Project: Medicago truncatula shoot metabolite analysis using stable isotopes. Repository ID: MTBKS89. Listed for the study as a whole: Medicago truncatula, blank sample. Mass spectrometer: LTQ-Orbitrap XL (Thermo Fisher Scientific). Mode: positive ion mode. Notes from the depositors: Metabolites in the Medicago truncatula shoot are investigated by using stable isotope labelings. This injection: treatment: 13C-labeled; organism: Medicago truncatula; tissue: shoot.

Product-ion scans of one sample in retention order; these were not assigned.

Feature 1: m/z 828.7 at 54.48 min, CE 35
534.4 / 267; 535.4 / 1066; 536.5 / 4748; 537.5 / 6816; 538.5 / 9999;
539.5 / 8007; 540.4 / 8359; 541.5 / 3916; 542.5 / 1776; 543.8 / 614;
545.7 / 256; 551.3 / 323; 593.3 / 348; 623.6 / 402; 644.6 / 475;
811.9 / 525

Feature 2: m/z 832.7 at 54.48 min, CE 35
536.4 / 386; 537.5 / 2038; 538.4 / 4199; 539.5 / 8290; 540.5 / 9999;
541.5 / 7460; 542.5 / 3593; 543.5 / 1433; 544.5 / 438

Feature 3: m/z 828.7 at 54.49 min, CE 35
249.4 / 215; 350.7 / 348; 505.3 / 226; 533.4 / 506; 534.7 / 2187;
535.4 / 3632; 536.5 / 7841; 537.5 / 8749; 538.5 / 9999; 539.5 / 9408;
540.5 / 6542; 541.5 / 2839; 542.7 / 1880; 543.6 / 448; 810.7 / 865;
811.6 / 385

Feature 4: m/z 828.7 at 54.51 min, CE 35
352.4 / 615; 353.4 / 689; 354.4 / 588; 537.5 / 1122; 538.5 / 1520;
539.5 / 2103; 540.5 / 1664; 541.4 / 980; 626.7 / 948; 627.7 / 1554;
628.6 / 982; 643.8 / 2164; 644.8 / 8739; 645.7 / 9999; 646.6 / 8642;
647.6 / 2739; 794.5 / 1034; 795.5 / 725

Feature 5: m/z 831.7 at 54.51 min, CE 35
536.4 / 1280; 537.5 / 4089; 538.5 / 8056; 539.5 / 9999; 540.5 / 9970;
541.4 / 6557; 542.5 / 3252; 543.5 / 1263; 544.6 / 203; 813.7 / 258

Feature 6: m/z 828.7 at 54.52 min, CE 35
534.6 / 852; 535.5 / 1219; 536.4 / 3557; 537.4 / 7778; 538.5 / 9999;
539.5 / 8271; 540.5 / 7367; 541.4 / 4204; 542.5 / 1957; 543.6 / 255;
811.6 / 371

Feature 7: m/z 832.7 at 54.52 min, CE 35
536.4 / 569; 537.6 / 1803; 538.6 / 5117; 539.5 / 8202; 540.4 / 9999;
541.5 / 7831; 542.5 / 4170; 543.6 / 1334; 544.6 / 492

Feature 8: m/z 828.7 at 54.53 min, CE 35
534.4 / 1561; 535.4 / 2563; 536.4 / 8012; 537.5 / 9184; 538.5 / 9999;
539.5 / 8949; 540.4 / 4909; 541.5 / 3171; 542.6 / 2093; 544.0 / 421;
544.9 / 303; 643.5 / 341; 644.6 / 428; 660.6 / 294; 729.6 / 268;
765.7 / 286; 810.3 / 271; 811.1 / 748

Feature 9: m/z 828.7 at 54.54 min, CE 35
352.4 / 521; 353.4 / 589; 354.4 / 480; 537.5 / 800; 538.5 / 1452;
539.5 / 1700; 540.5 / 1565; 541.5 / 1023; 626.6 / 552; 627.6 / 1412;
628.7 / 895; 643.7 / 765; 644.7 / 5400; 645.7 / 9999; 646.7 / 7094;
647.6 / 2467; 648.6 / 572; 795.6 / 512

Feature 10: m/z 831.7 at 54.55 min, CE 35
536.5 / 1189; 537.6 / 3213; 538.5 / 5908; 539.5 / 9999; 540.5 / 8036;
541.5 / 5839; 542.5 / 3110; 543.5 / 1261; 544.5 / 254

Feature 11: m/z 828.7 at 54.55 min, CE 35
353.6 / 257; 534.5 / 250; 535.5 / 1822; 536.4 / 4609; 537.4 / 7489;
538.4 / 9184; 539.5 / 9999; 540.5 / 6825; 541.5 / 3964; 542.4 / 2064;
543.5 / 543; 551.5 / 334; 645.8 / 635; 662.8 / 302; 741.3 / 304;
769.4 / 283; 811.8 / 363

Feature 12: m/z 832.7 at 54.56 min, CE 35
536.4 / 431; 537.5 / 1606; 538.5 / 4465; 539.5 / 7890; 540.4 / 9999;
541.5 / 7782; 542.5 / 4116; 543.5 / 1824; 544.5 / 317

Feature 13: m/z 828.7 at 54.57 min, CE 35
349.4 / 298; 532.6 / 256; 533.7 / 425; 534.5 / 1111; 535.5 / 3967;
536.5 / 5829; 537.5 / 8222; 538.5 / 9999; 539.5 / 8402; 540.4 / 4519;
541.5 / 3044; 542.5 / 1468; 543.6 / 490; 544.8 / 354; 643.8 / 361;
810.2 / 202; 811.1 / 430

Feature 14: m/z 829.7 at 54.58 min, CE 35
352.5 / 528; 353.5 / 556; 536.6 / 522; 537.6 / 958; 538.5 / 1723;
539.5 / 2140; 540.5 / 2739; 541.5 / 1981; 542.5 / 1286; 627.7 / 770;
628.6 / 1103; 629.6 / 685; 644.7 / 2002; 645.7 / 5908; 646.6 / 9999;
647.6 / 5942; 648.7 / 1795; 795.6 / 683

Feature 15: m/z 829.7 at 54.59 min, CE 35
534.7 / 400; 535.6 / 998; 536.6 / 2190; 537.5 / 5390; 538.5 / 8310;
539.5 / 9999; 540.5 / 7533; 541.5 / 3984; 542.5 / 2568; 543.5 / 1053;
544.6 / 250; 812.2 / 209

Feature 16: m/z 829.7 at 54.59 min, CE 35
534.5 / 825; 535.5 / 1869; 536.6 / 5214; 537.5 / 6772; 538.6 / 9999;
539.5 / 7426; 540.5 / 6620; 541.4 / 3034; 542.5 / 1749; 543.5 / 375;
627.8 / 215; 740.9 / 207; 769.5 / 263; 811.6 / 605

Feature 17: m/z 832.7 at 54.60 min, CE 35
536.5 / 393; 537.5 / 2051; 538.6 / 5302; 539.5 / 8354; 540.5 / 9999;
541.5 / 7372; 542.5 / 4279; 543.5 / 1456; 544.5 / 455; 664.5 / 210

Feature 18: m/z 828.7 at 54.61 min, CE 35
533.5 / 502; 534.4 / 1213; 535.4 / 2929; 536.5 / 9247; 537.6 / 6752;
538.5 / 6982; 539.5 / 9999; 540.4 / 4182; 541.4 / 3327; 542.5 / 1431;
543.7 / 559; 549.9 / 370; 643.8 / 399; 644.9 / 355; 660.5 / 312;
767.9 / 359; 809.8 / 552; 810.8 / 307

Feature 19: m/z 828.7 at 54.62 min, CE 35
352.5 / 445; 536.5 / 506; 537.5 / 1094; 538.5 / 1644; 539.5 / 2259;
540.5 / 1836; 541.5 / 1070; 542.5 / 608; 626.7 / 530; 627.7 / 1384;
628.7 / 682; 643.8 / 1168; 644.8 / 5473; 645.8 / 9999; 646.6 / 5248;
647.6 / 2262; 794.5 / 604; 812.5 / 455

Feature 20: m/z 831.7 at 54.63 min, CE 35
535.5 / 244; 536.6 / 1117; 537.5 / 3320; 538.5 / 6611; 539.4 / 8886;
540.5 / 9999; 541.5 / 6210; 542.5 / 3327; 543.6 / 952; 544.5 / 370;
813.7 / 266

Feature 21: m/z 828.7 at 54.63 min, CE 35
533.8 / 449; 534.5 / 516; 535.5 / 2052; 536.5 / 3967; 537.5 / 7538;
538.5 / 8402; 539.4 / 9999; 540.4 / 5693; 541.5 / 3432; 542.6 / 1703;
543.7 / 707; 551.5 / 381; 644.8 / 252; 645.8 / 202; 699.4 / 216;
769.8 / 408; 772.1 / 201

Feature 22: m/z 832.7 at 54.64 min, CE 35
536.5 / 383; 537.6 / 1993; 538.5 / 4502; 539.5 / 8266; 540.4 / 9999;
541.5 / 6987; 542.5 / 3720; 543.4 / 1476; 544.5 / 364

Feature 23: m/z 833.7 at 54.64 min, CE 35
538.5 / 284; 539.7 / 2264; 540.6 / 5937; 541.5 / 7450; 542.4 / 9999;
543.5 / 5854; 544.4 / 1999; 545.5 / 484

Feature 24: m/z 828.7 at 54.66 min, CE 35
351.4 / 687; 353.5 / 619; 536.5 / 697; 537.6 / 1382; 538.6 / 2036;
539.5 / 3047; 540.5 / 2505; 541.5 / 1654; 542.5 / 888; 627.7 / 1510;
628.6 / 948; 643.7 / 1213; 644.8 / 7782; 645.7 / 9999; 646.6 / 8022;
647.6 / 3073; 794.6 / 957; 795.6 / 755

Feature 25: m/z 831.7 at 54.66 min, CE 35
536.4 / 1247; 537.5 / 3801; 538.4 / 6259; 539.4 / 9999; 540.5 / 9623;
541.5 / 6406; 542.5 / 2805; 543.4 / 1127; 544.6 / 435; 663.4 / 345

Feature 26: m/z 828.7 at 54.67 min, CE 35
350.9 / 319; 529.6 / 311; 534.5 / 620; 535.4 / 2553; 536.6 / 5888;
537.5 / 7577; 538.5 / 9999; 539.4 / 9999; 540.4 / 6738; 541.5 / 4743;
542.5 / 2424; 543.6 / 788; 644.6 / 281; 699.5 / 276; 728.7 / 249;
769.9 / 928; 810.6 / 486; 811.8 / 1019

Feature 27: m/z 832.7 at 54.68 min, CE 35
536.5 / 600; 537.5 / 1775; 538.6 / 5239; 539.5 / 8446; 540.5 / 9999;
541.4 / 7670; 542.4 / 4555; 543.5 / 1637; 544.5 / 491; 646.7 / 231;
647.6 / 313

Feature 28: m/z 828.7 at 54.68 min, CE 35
517.2 / 361; 532.5 / 422; 534.5 / 1649; 535.6 / 3591; 536.4 / 5429;
537.5 / 9999; 538.5 / 9384; 539.5 / 8686; 540.5 / 6215; 541.6 / 2269;
542.6 / 1814; 543.4 / 380; 544.6 / 354; 643.8 / 515; 644.7 / 460;
769.7 / 433; 809.7 / 454; 810.6 / 1010

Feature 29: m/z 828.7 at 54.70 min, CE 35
353.4 / 487; 536.5 / 793; 537.5 / 975; 538.5 / 2118; 539.6 / 2600;
540.5 / 1675; 541.5 / 1146; 542.5 / 537; 626.6 / 718; 627.6 / 1606;
628.7 / 751; 643.8 / 1730; 644.7 / 5571; 645.7 / 9999; 646.6 / 6137;
647.6 / 1955; 794.6 / 798; 795.7 / 572

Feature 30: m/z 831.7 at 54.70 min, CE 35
536.5 / 1142; 537.5 / 3784; 538.5 / 7377; 539.4 / 9916; 540.5 / 9999;
541.5 / 6606; 542.5 / 3449; 543.4 / 1434; 544.6 / 328; 813.6 / 337
